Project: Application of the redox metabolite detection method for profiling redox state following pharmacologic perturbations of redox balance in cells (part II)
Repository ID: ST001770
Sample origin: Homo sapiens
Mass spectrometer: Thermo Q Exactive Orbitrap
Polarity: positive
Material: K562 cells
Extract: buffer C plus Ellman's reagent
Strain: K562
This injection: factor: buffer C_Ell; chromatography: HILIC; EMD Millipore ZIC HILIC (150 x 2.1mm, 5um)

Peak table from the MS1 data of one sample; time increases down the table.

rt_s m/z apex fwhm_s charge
497 165.995 1.4e5 13 -
497 396.136 9.4e4 11 -
497 374.154 9.1e4 11 -
497 531.051 8.8e4 11 -
497 139.975 7.7e4 11 -
497 131.118 7.2e4 11 -
500 272.999 6.9e5 17 1
500 229.957 6.0e5 19 -
500 120.011 3.1e5 17 -
500 641.008 3.0e5 13 -
500 260.160 2.9e5 13 -
500 70.777 2.5e5 13 -
500 106.086 2.3e5 17 -
500 344.993 2.2e5 17 -
500 183.964 1.5e5 15 -
500 345.187 1.2e5 13 -
500 409.182 1.2e5 15 -
500 301.978 1.2e5 15 -
500 185.967 1.1e5 15 -
500 332.075 1.1e5 13 -
500 166.107 1.0e5 41 -
500 976.966 1.0e5 11 -
500 189.087 9.6e4 15 -
500 79.750 9.3e4 13 -
500 203.183 8.9e4 9 -
500 111.055 7.6e4 9 -
500 188.175 7.0e4 32 -
500 344.227 5.8e4 19 -
502 148.097 1.0e6 15 -
502 552.075 3.0e5 19 -
502 235.092 9.1e4 15 -
504 174.087 1.0e6 17 -
504 282.117 8.4e5 13 1
504 241.129 4.7e5 19 -
504 264.107 2.7e5 15 -
504 210.088 1.9e5 15 -
504 510.047 1.6e5 11 -
504 391.217 1.3e5 11 -
504 295.018 1.2e5 9 -
504 330.128 1.2e5 15 -
504 70.065 1.1e5 9 -
504 528.058 1.1e5 9 -
504 746.603 9.7e4 41 -
504 526.042 9.6e4 15 -
506 322.106 9.5e5 13 1
506 228.144 7.6e5 9 -
506 284.196 5.7e5 69 -
506 158.165 4.8e5 134 -
506 702.947 3.2e5 26 -
506 474.255 2.8e5 15 -
506 236.112 2.4e5 13 -
506 192.086 2.4e5 11 -
506 252.143 2.3e5 13 -
506 147.076 2.1e5 26 -
506 129.066 1.8e5 19 -
506 139.050 1.7e5 71 -
506 397.978 1.6e5 17 -
506 521.012 1.4e5 21 -
506 101.107 8.8e4 39 -
508 253.102 1.0e6 17 -
508 146.081 1.0e6 13 -
508 85.028 9.4e5 9 -
508 129.054 9.1e5 11 -
508 187.107 8.6e5 13 -
508 233.062 6.9e5 15 -
508 219.097 6.3e5 13 -
508 147.065 5.6e5 11 -
508 351.157 4.6e5 13 -
508 192.065 4.3e5 11 -
508 159.051 3.7e5 11 -
508 195.105 3.6e5 21 -
508 286.149 3.2e5 11 -
508 164.091 2.8e5 17 -
508 383.398 2.3e5 11 -
508 202.034 2.1e5 11 -
508 119.085 1.9e5 104 -
508 171.138 1.9e5 231 -
508 626.239 1.9e5 28 -
508 313.175 1.8e5 28 -
508 346.123 1.7e5 15 -
508 190.071 1.7e5 11 -
508 349.099 1.6e5 17 -
508 244.117 1.6e5 17 -
508 260.171 1.5e5 11 -
508 248.112 1.4e5 6 -
508 378.942 1.2e5 24 -
508 308.120 1.1e5 9 -
508 565.998 1.1e5 11 -
508 382.000 1.1e5 17 -
508 207.097 9.0e4 9 -
508 127.061 8.8e4 11 -
510 314.084 1.0e6 15 -
510 191.102 8.8e5 11 -
510 144.029 8.1e5 11 -
510 111.007 7.3e5 11 -
510 231.097 6.6e5 17 -
510 563.110 6.6e5 15 -
510 194.084 6.0e5 19 -
510 238.091 5.9e5 11 -
510 337.160 5.5e5 11 -
510 147.028 5.3e5 9 -
510 191.066 4.6e5 15 -
510 299.134 4.3e5 13 -
510 223.081 4.2e5 11 -
510 233.026 4.0e5 11 -
510 513.125 3.9e5 11 -
510 128.034 3.4e5 13 -
510 215.016 3.3e5 11 -
510 414.005 3.0e5 11 -
510 167.034 2.8e5 9 -
510 111.044 2.8e5 11 -
510 129.018 2.8e5 9 -
510 157.013 2.6e5 9 -
510 213.094 2.6e5 11 -
510 200.112 2.6e5 9 -
510 228.195 2.5e5 76 -
510 226.180 2.4e5 82 -
510 99.044 2.3e5 11 -
510 294.117 2.3e5 11 -
510 173.055 2.1e5 13 -
510 414.177 1.8e5 9 -
510 181.033 1.7e5 11 -
510 234.108 1.5e5 9 -
510 128.070 1.5e5 15 -
510 234.184 1.5e5 15 -
510 160.060 1.4e5 11 -
510 391.283 1.4e5 74 -
510 313.143 1.4e5 76 -
510 165.054 1.3e5 11 -
510 205.085 1.0e5 11 -
512 444.055 1.0e6 13 -
512 177.043 9.7e5 9 -
512 144.065 9.0e5 13 -
512 285.046 8.6e5 13 -
512 178.071 8.6e5 13 -
512 148.060 8.2e5 15 -
512 342.043 8.1e5 13 -
512 448.049 8.1e5 11 -
512 179.040 8.0e5 11 -
512 719.056 7.4e5 11 -
512 499.056 7.3e5 11 -
512 497.059 6.7e5 9 -
512 287.043 6.4e5 11 -
512 391.052 6.1e5 11 -
512 501.053 6.0e5 13 -
512 283.049 5.9e5 13 -
512 360.139 5.8e5 11 -
512 109.028 5.6e5 9 -
512 393.049 5.0e5 11 -
512 230.113 4.4e5 15 -
512 257.066 4.1e5 11 -
512 442.059 3.6e5 11 -
512 203.065 3.4e5 13 -
512 181.037 3.3e5 11 -
512 707.073 3.1e5 11 -
512 503.050 2.7e5 9 -
512 788.614 2.6e5 21 -
512 389.055 2.5e5 9 -
512 344.040 2.4e5 11 -
512 395.046 2.3e5 9 -
512 152.056 2.3e5 13 -
512 721.053 2.1e5 13 -
512 196.081 1.9e5 9 -
512 878.649 1.8e5 9 -
512 244.190 1.8e5 21 -
515 292.102 8.0e5 13 -
515 230.095 7.4e5 17 -
515 286.139 7.0e5 19 -
515 219.026 6.7e5 11 -
515 202.068 5.2e5 11 -
515 317.181 5.1e5 13 -
515 264.053 4.6e5 13 -
515 212.084 3.7e5 11 -
515 416.224 3.5e5 9 -
515 386.145 3.5e5 11 -
515 625.737 3.4e5 32 -
515 373.207 3.2e5 15 -
515 450.047 2.9e5 11 -
515 304.045 2.5e5 9 -
515 399.143 2.4e5 21 -
515 275.134 2.2e5 15 -
515 298.096 1.4e5 37 -
515 220.117 1.3e5 13 -
515 746.603 1.3e5 9 -
517 230.026 9.9e5 17 -
517 84.044 4.5e5 13 -
517 430.229 3.9e5 15 -
517 248.016 3.8e5 13 -
517 329.217 3.4e5 11 -
517 390.104 3.1e5 6 -
517 89.107 3.0e5 21 -
517 193.094 2.9e5 9 -
517 335.093 2.6e5 9 -
517 86.096 2.6e5 13 -
519 251.123 1.0e6 11 -
519 178.058 1.0e6 9 -
519 332.094 9.9e5 11 -
519 157.074 7.7e5 9 -
519 196.064 4.7e5 9 -
521 138.066 9.6e5 11 -
